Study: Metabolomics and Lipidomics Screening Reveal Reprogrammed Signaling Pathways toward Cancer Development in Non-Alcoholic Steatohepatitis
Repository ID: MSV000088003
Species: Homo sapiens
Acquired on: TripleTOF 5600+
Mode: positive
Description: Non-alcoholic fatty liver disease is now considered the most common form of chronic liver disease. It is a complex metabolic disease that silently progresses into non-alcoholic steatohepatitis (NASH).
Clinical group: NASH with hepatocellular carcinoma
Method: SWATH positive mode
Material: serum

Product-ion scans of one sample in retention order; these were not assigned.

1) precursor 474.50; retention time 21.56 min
279.2339|43%
291.2335|42%
337.2383|35%
389.3401|40%
403.3629|38%
405.3721|50%
413.3443|84%
415.3564|45%
429.3430|35%
431.3542|87%
433.3693|49%
447.3505|43%
449.3644|100%
450.3656|43%
463.3485|46%
465.3636|56%
467.3754|90%
468.3778|42%

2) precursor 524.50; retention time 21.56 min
405.3025|25%
475.3845|23%
483.3861|26%
499.3813|30%
501.3961|100%
502.4006|40%
503.3216|39%
503.4097|39%
505.3321|80%
506.3351|33%
507.3454|50%
509.3879|22%
513.3595|47%
515.3735|47%
517.3893|43%
519.4062|55%
520.4083|25%
521.4218|32%

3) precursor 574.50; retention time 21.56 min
517.3883|12%
519.4033|18%
537.4120|12%
550.6262|13%
551.3649|32%
552.3799|20%
553.3920|16%
555.3469|42%
556.3465|15%
557.3614|100%
558.3669|45%
559.3880|100%
560.3887|37%
561.4076|42%
562.4087|19%
567.2845|12%
570.4459|14%
571.3325|18%

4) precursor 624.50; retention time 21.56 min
355.0687|69%
601.3862|56%
602.3926|37%
603.4102|64%
605.4275|75%
607.4360|58%
610.1857|100%
611.1886|52%
611.3796|68%
612.1834|60%
613.3248|51%
613.4398|38%
614.4730|35%
615.3511|40%
615.4420|41%
617.3792|46%
619.3892|74%
621.4137|52%

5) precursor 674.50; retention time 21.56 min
267.1243|33%
323.1880|47%
433.1889|34%
471.2389|26%
489.2519|44%
527.3038|41%
545.3121|100%
546.3150|40%
601.3696|38%
650.4496|33%
651.4389|53%
657.4281|55%
658.4570|27%
661.4070|38%
663.4300|73%
664.4421|40%
665.4318|40%
667.4365|26%

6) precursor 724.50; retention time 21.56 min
184.0736|85%
453.3550|35%
701.4168|42%
702.5176|54%
703.4697|49%
703.5598|83%
705.5036|100%
706.4631|48%
706.5468|41%
707.4663|54%
708.4564|99%
709.4321|40%
712.2335|39%
713.4824|39%
715.4570|48%
717.4778|42%
718.5166|41%
719.5388|61%

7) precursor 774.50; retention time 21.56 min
184.0737|19%
751.3512|16%
752.4534|18%
753.4971|15%
755.5351|25%
757.4728|21%
758.2146|24%
759.2184|19%
759.5350|14%
760.2201|19%
761.5513|36%
762.6032|14%
763.5781|16%
765.4832|16%
767.3785|18%
769.4854|16%
770.5258|27%
772.5784|100%

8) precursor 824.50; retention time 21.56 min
184.0711|53%
800.5577|67%
802.5723|46%
803.5000|63%
806.5649|42%
807.5264|77%
810.5320|46%
811.5428|93%
812.5128|53%
814.5693|85%
815.5381|90%
816.5499|60%
817.6027|56%
818.5112|47%
818.6115|44%
819.4848|41%
821.5403|100%
822.4982|41%

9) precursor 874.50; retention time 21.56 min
503.3025|41%
851.5755|68%
852.5270|100%
853.5214|77%
854.4823|57%
854.5728|54%
855.5581|88%
857.5411|55%
858.5738|52%
859.5156|49%
859.5905|39%
865.5963|56%
867.5567|81%
868.5652|62%
869.0416|39%
869.5377|67%
869.6073|39%
872.5325|59%

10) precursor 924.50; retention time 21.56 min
467.3767|43%
487.3286|44%
489.3569|100%
503.3182|60%
505.3323|43%
511.3310|48%
513.3624|45%
901.5204|51%
902.4827|41%
902.6248|49%
907.5335|46%
910.7132|46%
911.5361|51%
913.6670|41%
915.5316|50%
916.4901|48%
919.6557|62%
922.0040|71%

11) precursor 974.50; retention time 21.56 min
467.3666|49%
489.3525|49%
505.3345|84%
521.2331|49%
527.3138|68%
529.3275|86%
531.3448|57%
541.3840|68%
543.2864|60%
551.3019|83%
956.6074|54%
957.5290|68%
957.6124|56%
959.5899|100%
961.6453|60%
963.5669|62%
965.4561|52%
966.6396|66%

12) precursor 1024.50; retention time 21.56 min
519.3984|59%
527.3088|59%
539.3700|60%
541.3928|73%
551.3118|57%
557.3610|68%
559.3948|100%
567.2856|66%
569.3038|54%
573.3583|54%
579.3427|53%
581.3611|68%
1000.6041|54%
1008.5704|57%
1013.6355|62%
1016.5938|64%
1017.6490|71%
1019.6144|69%

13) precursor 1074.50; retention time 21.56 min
560.3895|39%
567.2844|39%
575.3695|41%
589.2926|45%
595.3281|60%
609.2894|46%
613.3285|42%
635.2938|51%
1053.5074|42%
1054.6644|61%
1056.5667|42%
1060.7089|39%
1063.5706|75%
1064.6315|50%
1066.7546|46%
1067.6469|94%
1068.6383|100%
1070.7161|49%

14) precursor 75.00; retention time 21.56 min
51.0223|4%
52.0248|3%
53.0013|12%
53.0375|8%
55.0522|7%
56.0496|2%
58.0304|2%
58.8672|2%
59.0482|100%
60.0446|10%
60.0804|3%
61.0279|8%
67.0538|2%
68.0472|2%
69.0437|14%
70.0639|6%
72.0823|3%

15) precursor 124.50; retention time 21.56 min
58.0655|31%
59.0499|88%
59.0724|24%
65.0398|59%
72.0811|46%
73.0659|48%
77.0394|31%
79.0533|19%
81.0684|20%
93.0568|34%
106.0669|20%
107.0758|20%
108.0806|34%
114.0935|28%
118.0876|100%
121.0314|41%
121.0937|19%
122.0962|42%

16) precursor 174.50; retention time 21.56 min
57.0702|9%
73.0651|19%
93.0696|10%
102.0918|15%
107.0861|11%
128.0638|10%
132.0845|10%
135.0460|12%
135.1038|16%
136.0876|10%
149.0239|34%
150.1244|10%
156.0809|10%
157.0896|10%
158.0985|22%
158.1554|100%
159.1589|13%
163.0400|9%

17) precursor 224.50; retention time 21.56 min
67.0549|16%
93.0701|25%
119.0870|27%
133.1028|16%
135.1154|17%
145.1026|20%
149.0241|94%
159.0669|21%
163.1492|17%
173.0834|16%
179.1125|18%
203.1428|16%
204.1402|20%
205.1589|100%
207.1720|27%
217.1053|24%
219.1801|21%
220.1862|30%

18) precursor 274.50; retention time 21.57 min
57.0687|4%
67.0532|2%
81.0682|3%
95.0846|2%
121.0273|3%
135.1155|3%
149.0219|100%
150.0260|11%
201.0475|3%
205.0854|8%
251.1982|4%
256.2987|5%
270.2783|3%

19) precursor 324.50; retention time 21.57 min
57.0694|16%
81.0693|20%
95.0841|19%
131.0825|17%
147.0791|23%
151.0969|31%
199.1635|22%
279.2275|34%
289.2682|19%
291.2289|41%
304.2940|34%
305.2469|22%
309.2418|17%
311.2523|37%
312.3624|53%
313.2719|100%
314.2722|21%
322.2892|20%

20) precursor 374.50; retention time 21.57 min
129.0545|23%
133.0888|24%
149.0244|100%
167.0366|17%
181.0517|26%
195.1234|23%
305.2459|21%
311.1863|22%
317.2505|20%
337.2724|18%
338.3419|65%
339.3461|24%
349.2725|23%
355.0771|24%
355.2627|30%
359.2928|28%
363.3185|19%
365.1876|19%

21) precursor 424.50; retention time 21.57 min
181.0503|26%
239.1511|25%
361.3104|32%
385.3115|64%
387.3243|38%
389.3250|35%
401.3347|30%
403.3301|80%
404.3335|24%
405.3329|71%
411.3261|22%
413.3435|40%
415.3334|100%
416.3210|31%
417.3161|37%
419.3226|22%
421.3372|69%
422.3430|22%

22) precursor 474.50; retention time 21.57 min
223.1689|38%
279.2327|41%
291.2346|43%
389.3426|40%
401.3426|36%
403.3574|38%
405.3711|42%
413.3434|74%
415.3520|51%
431.3535|93%
433.3674|51%
447.3502|47%
449.3644|100%
450.3672|46%
459.2997|45%
463.3457|52%
465.3634|54%
467.3737|90%

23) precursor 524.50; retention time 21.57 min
279.2344|23%
405.3022|31%
475.3820|27%
483.3860|28%
499.3825|33%
501.3969|100%
502.4005|39%
503.4074|49%
505.3319|82%
506.3380|34%
507.3482|45%
509.3888|24%
513.3582|45%
515.3748|46%
517.3905|47%
519.4066|62%
520.4111|29%
521.4212|34%

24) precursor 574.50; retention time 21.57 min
519.4028|15%
537.4153|11%
550.6287|18%
551.3725|33%
552.3894|19%
553.3868|22%
555.3469|43%
556.3500|18%
557.3633|100%
558.3677|47%
559.3881|96%
560.3945|39%
561.4110|40%
562.4113|15%
563.4222|13%
569.3080|11%
570.4522|11%
571.3388|17%

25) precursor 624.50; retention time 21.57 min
355.0735|79%
356.0705|36%
601.3885|58%
603.4023|78%
605.4219|82%
606.4376|38%
607.4536|47%
609.4490|47%
610.1835|100%
611.1835|73%
612.1777|55%
613.3186|69%
614.4764|44%
615.3420|50%
615.4510|38%
617.3751|73%
619.4097|62%
621.4136|64%

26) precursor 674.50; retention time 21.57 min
267.1227|27%
323.1850|53%
415.1775|27%
433.1871|39%
471.2371|33%
489.2496|44%
527.2988|60%
545.3107|100%
546.3151|44%
601.3702|55%
651.4645|29%
657.4294|53%
659.4006|35%
661.4091|35%
663.4302|62%
664.4451|30%
665.4303|39%
667.4278|32%

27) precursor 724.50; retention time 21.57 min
184.0746|75%
453.3545|57%
701.3812|40%
701.4543|75%
702.4630|40%
703.5629|100%
704.5817|42%
705.4514|40%
705.5190|41%
706.4576|90%
707.3310|54%
707.5150|50%
708.4554|57%
709.4979|46%
716.5263|50%
717.4679|49%
719.5590|58%
720.5458|58%

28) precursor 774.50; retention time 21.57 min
184.0709|27%
751.3472|17%
752.4843|25%
753.4863|33%
755.5345|30%
756.5355|25%
757.4490|19%
758.2198|37%
758.5593|23%
759.2422|22%
759.4186|19%
759.5827|17%
760.5867|22%
761.5706|25%
767.4997|18%
768.4492|17%
770.5200|19%
772.5757|100%

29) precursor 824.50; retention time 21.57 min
801.5495|39%
805.5511|75%
806.5348|58%
807.5119|39%
808.5861|41%
809.4987|65%
810.4981|41%
810.5953|45%
811.5222|70%
813.5577|40%
814.5478|67%
815.5477|100%
815.6678|68%
816.5557|39%
817.5958|62%
818.5193|67%
821.5765|39%
822.5583|50%

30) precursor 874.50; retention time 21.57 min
851.5300|88%
852.5502|68%
853.5016|55%
853.5536|86%
854.5513|68%
855.5243|73%
855.5843|55%
856.5506|60%
857.5605|84%
858.4948|82%
858.5589|62%
859.5001|53%
861.4761|55%
861.5460|100%
869.5514|71%
870.5424|84%
871.5610|85%
872.5518|83%
